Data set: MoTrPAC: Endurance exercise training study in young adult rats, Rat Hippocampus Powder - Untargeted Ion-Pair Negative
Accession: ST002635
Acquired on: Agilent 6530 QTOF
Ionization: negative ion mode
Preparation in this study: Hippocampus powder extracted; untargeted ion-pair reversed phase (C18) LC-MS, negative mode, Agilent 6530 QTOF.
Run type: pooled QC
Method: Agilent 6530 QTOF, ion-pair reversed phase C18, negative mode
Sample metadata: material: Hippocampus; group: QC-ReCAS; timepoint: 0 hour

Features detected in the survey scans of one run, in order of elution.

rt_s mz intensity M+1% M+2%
682 226.995 1.2e3 - -
682 766.109 1.2e3 - -
682 259.002 9.2e2 - -
682 1122.998 9.1e2 - -
682 953.039 7.3e2 - -
683 1081.719 2.6e3 - -
683 996.740 2.5e3 - -
683 911.762 2.1e3 - -
683 401.899 1.6e3 - -
683 112.986 1.3e3 - -
683 788.086 7.7e2 - -
684 1166.697 2.2e3 - -
684 585.250 1.0e3 - -
684 321.045 8.6e2 - -
684 868.064 8.2e2 - -
685 741.809 2.1e3 - -
685 486.876 1.9e3 - -
687 549.168 7.2e2 - -
689 808.118 1.8e3 30 -
689 99.926 7.9e2 - -
691 955.970 2.0e3 - -
691 231.943 1.2e3 - -
691 119.034 7.8e2 - -
692 366.265 2.2e3 - -
692 399.323 2.1e3 29 -
692 402.296 1.6e3 - -
692 339.301 1.1e3 - -
692 996.002 7.9e2 - -
692 882.079 7.2e2 - -
692 1052.034 6.6e2 - -
693 372.214 2.3e3 25 -
693 919.022 1.4e3 34 -
694 967.056 9.1e2 - -
694 241.010 6.8e2 - -
696 115.921 1.7e3 - -
696 712.123 6.7e2 - -
698 226.993 1.0e3 - -
701 477.184 1.9e3 - -
701 168.990 1.6e3 - -
702 316.921 2.1e3 - -
